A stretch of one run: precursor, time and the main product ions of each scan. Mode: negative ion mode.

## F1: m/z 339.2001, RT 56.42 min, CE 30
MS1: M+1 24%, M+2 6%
mass | INTENSITY (%)
----- | -----
97.963 | 3
114.971 | 2
115.062 | 2
157.870 | 3
163.075 | 2
183.011 | 7
334.915 | 3
339.200 | 100

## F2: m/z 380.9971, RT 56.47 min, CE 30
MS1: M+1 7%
mass | INTENSITY (%)
----- | -----
78.888 | 77
98.120 | 87
108.084 | 85
115.919 | 100
148.104 | 77
309.366 | 87

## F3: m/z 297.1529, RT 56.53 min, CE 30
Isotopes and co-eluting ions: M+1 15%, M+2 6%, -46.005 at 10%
mass | INTENSITY (%)
----- | -----
69.990 | 5
74.087 | 5
81.936 | 6
94.994 | 8
144.991 | 13
261.892 | 6
297.153 | 100

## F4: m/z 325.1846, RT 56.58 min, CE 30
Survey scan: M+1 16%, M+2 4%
mass | INTENSITY (%)
----- | -----
183.011 | 8
309.318 | 2
325.184 | 100

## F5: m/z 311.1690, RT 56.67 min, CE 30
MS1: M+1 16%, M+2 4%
mass | INTENSITY (%)
----- | -----
77.108 | 2
80.029 | 2
84.015 | 2
102.014 | 2
113.995 | 2
183.011 | 7
202.046 | 2
264.829 | 2
279.689 | 2
311.169 | 100

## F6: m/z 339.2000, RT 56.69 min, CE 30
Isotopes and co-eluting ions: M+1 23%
mass | INTENSITY (%)
----- | -----
51.613 | 2
51.759 | 2
66.041 | 2
71.808 | 3
74.525 | 2
80.481 | 3
91.573 | 6
91.578 | 6
156.280 | 3
183.011 | 9
339.200 | 100

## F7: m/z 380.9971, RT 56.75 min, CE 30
mass | INTENSITY (%)
----- | -----
53.479 | 33
75.489 | 29
84.976 | 31
91.574 | 100
110.545 | 38
122.094 | 35
180.247 | 45
263.650 | 36

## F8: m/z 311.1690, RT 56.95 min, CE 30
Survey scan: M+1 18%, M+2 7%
mass | INTENSITY (%)
----- | -----
128.021 | 1
183.011 | 10
184.017 | 2
311.169 | 100

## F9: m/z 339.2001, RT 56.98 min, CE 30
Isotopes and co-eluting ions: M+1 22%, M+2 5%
mass | INTENSITY (%)
----- | -----
54.056 | 2
149.145 | 2
183.011 | 7
339.200 | 100

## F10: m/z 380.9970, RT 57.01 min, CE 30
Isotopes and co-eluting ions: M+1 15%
mass | INTENSITY (%)
----- | -----
61.220 | 32
65.773 | 33
66.709 | 35
91.572 | 80
91.578 | 100
97.810 | 34
100.233 | 45
103.192 | 39
230.985 | 55
348.186 | 46
359.221 | 50

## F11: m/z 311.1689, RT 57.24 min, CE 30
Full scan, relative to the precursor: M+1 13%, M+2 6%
mass | INTENSITY (%)
----- | -----
159.011 | 2
183.011 | 8
203.024 | 2
233.754 | 2
311.169 | 100

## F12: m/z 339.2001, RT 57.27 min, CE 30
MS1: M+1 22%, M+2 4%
mass | INTENSITY (%)
----- | -----
80.090 | 2
174.916 | 2
183.010 | 12
339.200 | 100

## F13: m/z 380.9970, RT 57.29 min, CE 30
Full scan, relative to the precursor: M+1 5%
mass | INTENSITY (%)
----- | -----
92.989 | 63
169.032 | 70
286.881 | 75
297.151 | 100
343.270 | 65

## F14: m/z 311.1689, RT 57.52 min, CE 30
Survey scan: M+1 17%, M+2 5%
mass | INTENSITY (%)
----- | -----
52.903 | 1
118.879 | 2
183.011 | 6
219.864 | 2
311.169 | 100

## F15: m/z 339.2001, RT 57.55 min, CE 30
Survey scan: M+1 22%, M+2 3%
mass | INTENSITY (%)
----- | -----
63.900 | 2
69.890 | 3
183.011 | 10
183.929 | 4
339.200 | 100

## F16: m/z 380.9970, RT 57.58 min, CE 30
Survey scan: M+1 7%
mass | INTENSITY (%)
----- | -----
51.607 | 29
63.356 | 35
78.018 | 36
79.669 | 36
88.217 | 43
91.573 | 100
91.578 | 78
94.190 | 36
118.536 | 38
163.838 | 36
180.988 | 49
215.467 | 42

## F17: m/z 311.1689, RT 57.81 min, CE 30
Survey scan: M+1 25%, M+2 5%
mass | INTENSITY (%)
----- | -----
78.061 | 1
183.011 | 11
311.169 | 100

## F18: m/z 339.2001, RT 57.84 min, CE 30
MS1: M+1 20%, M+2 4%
mass | INTENSITY (%)
----- | -----
58.018 | 3
118.853 | 3
183.011 | 6
339.200 | 100

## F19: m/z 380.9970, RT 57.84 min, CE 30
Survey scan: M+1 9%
mass | INTENSITY (%)
----- | -----
52.639 | 25
66.375 | 24
76.810 | 24
77.121 | 30
83.617 | 25
91.575 | 100
107.932 | 23
212.316 | 32
216.742 | 35
230.986 | 42
358.425 | 39

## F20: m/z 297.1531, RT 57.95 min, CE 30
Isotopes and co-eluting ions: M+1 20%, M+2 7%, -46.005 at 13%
mass | INTENSITY (%)
----- | -----
94.994 | 6
144.990 | 8
183.011 | 8
219.845 | 10
261.893 | 13
297.153 | 100

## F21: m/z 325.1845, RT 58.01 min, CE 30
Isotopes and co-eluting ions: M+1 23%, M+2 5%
mass | INTENSITY (%)
----- | -----
51.928 | 2
61.028 | 2
70.046 | 2
150.909 | 3
181.870 | 2
183.011 | 8
325.184 | 100

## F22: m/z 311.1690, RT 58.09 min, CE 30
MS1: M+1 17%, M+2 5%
mass | INTENSITY (%)
----- | -----
62.082 | 2
120.856 | 1
183.011 | 7
192.217 | 2
311.169 | 100

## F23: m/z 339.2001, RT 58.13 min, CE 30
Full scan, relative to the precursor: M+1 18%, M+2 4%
mass | INTENSITY (%)
----- | -----
66.905 | 3
107.124 | 3
108.912 | 3
146.937 | 3
183.012 | 6
214.757 | 3
253.147 | 4
267.164 | 3
339.200 | 100

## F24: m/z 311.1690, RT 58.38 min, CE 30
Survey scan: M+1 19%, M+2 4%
mass | INTENSITY (%)
----- | -----
96.938 | 2
178.146 | 2
183.011 | 7
202.252 | 2
311.169 | 100

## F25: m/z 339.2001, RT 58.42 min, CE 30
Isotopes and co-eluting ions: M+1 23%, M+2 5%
mass | INTENSITY (%)
----- | -----
153.886 | 3
161.195 | 3
183.012 | 9
326.819 | 3
339.200 | 100

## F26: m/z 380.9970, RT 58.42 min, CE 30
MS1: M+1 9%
mass | INTENSITY (%)
----- | -----
59.387 | 23
64.393 | 25
66.551 | 25
73.074 | 27
91.577 | 100
141.502 | 28
230.986 | 57
251.641 | 31
275.034 | 35

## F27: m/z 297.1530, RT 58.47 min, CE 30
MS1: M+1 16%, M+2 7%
mass | INTENSITY (%)
----- | -----
127.081 | 6
144.990 | 16
183.011 | 8
226.808 | 5
231.169 | 6
261.894 | 10
297.153 | 100

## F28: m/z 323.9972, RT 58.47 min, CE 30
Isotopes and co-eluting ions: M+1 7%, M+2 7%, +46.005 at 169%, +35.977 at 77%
mass | INTENSITY (%)
----- | -----
62.745 | 47
63.721 | 53
71.716 | 52
74.506 | 53
82.514 | 52
91.573 | 99
91.578 | 100
164.839 | 54
193.311 | 64
300.595 | 61

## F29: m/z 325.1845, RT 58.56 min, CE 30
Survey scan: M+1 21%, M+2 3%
mass | INTENSITY (%)
----- | -----
83.081 | 2
122.873 | 2
126.941 | 2
159.852 | 3
181.918 | 3
183.011 | 8
193.023 | 2
325.184 | 100

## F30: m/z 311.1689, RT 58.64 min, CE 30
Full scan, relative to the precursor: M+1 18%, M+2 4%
mass | INTENSITY (%)
----- | -----
54.058 | 1
115.919 | 2
183.011 | 7
244.723 | 1
270.943 | 2
311.169 | 100

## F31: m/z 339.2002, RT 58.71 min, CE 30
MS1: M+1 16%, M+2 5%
mass | INTENSITY (%)
----- | -----
68.091 | 3
72.890 | 3
78.071 | 3
87.040 | 3
116.158 | 4
183.011 | 6
303.938 | 3
304.962 | 3
339.200 | 100

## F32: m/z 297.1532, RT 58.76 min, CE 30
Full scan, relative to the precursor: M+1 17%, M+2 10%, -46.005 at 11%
mass | INTENSITY (%)
----- | -----
94.994 | 9
100.864 | 4
110.918 | 4
118.061 | 4
142.041 | 6
144.990 | 12
183.011 | 12
210.874 | 4
219.845 | 5
246.868 | 6
255.272 | 5
261.891 | 7
273.870 | 5
297.153 | 100

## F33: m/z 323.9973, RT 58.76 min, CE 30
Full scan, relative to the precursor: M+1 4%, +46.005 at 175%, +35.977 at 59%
mass | INTENSITY (%)
----- | -----
98.885 | 90
179.099 | 100
181.898 | 96
224.057 | 95

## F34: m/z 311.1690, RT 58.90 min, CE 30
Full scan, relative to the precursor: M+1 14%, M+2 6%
mass | INTENSITY (%)
----- | -----
96.958 | 2
103.132 | 2
183.011 | 9
311.169 | 100

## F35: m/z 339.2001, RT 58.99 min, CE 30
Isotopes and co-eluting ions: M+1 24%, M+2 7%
mass | INTENSITY (%)
----- | -----
55.997 | 3
126.132 | 3
176.091 | 3
180.100 | 4
183.011 | 11
303.940 | 4
339.200 | 100

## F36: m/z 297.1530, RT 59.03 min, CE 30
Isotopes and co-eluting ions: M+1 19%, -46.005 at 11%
mass | INTENSITY (%)
----- | -----
94.994 | 10
144.990 | 8
183.012 | 12
219.845 | 8
246.869 | 6
260.884 | 6
261.893 | 10
270.856 | 5
283.830 | 5
297.153 | 100

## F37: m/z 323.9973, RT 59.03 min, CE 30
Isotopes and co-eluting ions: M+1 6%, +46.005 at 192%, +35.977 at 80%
mass | INTENSITY (%)
----- | -----
59.374 | 36
91.577 | 100
245.011 | 33

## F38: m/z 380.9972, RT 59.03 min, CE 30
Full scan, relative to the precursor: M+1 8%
mass | INTENSITY (%)
----- | -----
57.945 | 41
230.986 | 100
288.862 | 60

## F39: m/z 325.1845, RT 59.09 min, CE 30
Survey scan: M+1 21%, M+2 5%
mass | INTENSITY (%)
----- | -----
58.033 | 1
95.121 | 2
111.886 | 2
149.103 | 2
183.010 | 8
185.211 | 2
244.745 | 2
325.184 | 100

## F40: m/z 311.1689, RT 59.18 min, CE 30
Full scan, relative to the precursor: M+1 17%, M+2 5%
mass | INTENSITY (%)
----- | -----
59.014 | 1
183.011 | 6
286.108 | 2
311.169 | 100

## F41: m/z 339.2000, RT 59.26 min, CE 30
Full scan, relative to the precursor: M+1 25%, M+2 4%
mass | INTENSITY (%)
----- | -----
62.235 | 3
63.796 | 3
69.561 | 3
72.558 | 3
73.200 | 3
85.339 | 3
85.479 | 4
91.574 | 9
155.898 | 3
183.013 | 4
339.200 | 100

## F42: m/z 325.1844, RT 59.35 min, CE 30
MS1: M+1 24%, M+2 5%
mass | INTENSITY (%)
----- | -----
70.976 | 2
183.011 | 7
325.184 | 100

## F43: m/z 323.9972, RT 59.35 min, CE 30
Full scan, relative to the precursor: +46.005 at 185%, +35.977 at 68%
mass | INTENSITY (%)
----- | -----
57.229 | 41
57.505 | 39
88.697 | 45
91.574 | 100
98.810 | 40
136.296 | 49
161.127 | 41
176.518 | 48

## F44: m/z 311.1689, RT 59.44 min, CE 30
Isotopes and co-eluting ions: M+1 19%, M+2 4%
mass | INTENSITY (%)
----- | -----
58.455 | 2
66.350 | 2
70.338 | 2
88.511 | 2
91.575 | 5
153.451 | 2
154.176 | 2
183.011 | 9
196.714 | 2
241.536 | 2
311.169 | 100

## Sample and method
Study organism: Reticulitermes speratus
Mass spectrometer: Q Exactive
Sample: isolate: KF_MT552; organism: Reticulitermes speratus; tissue: King food
Repository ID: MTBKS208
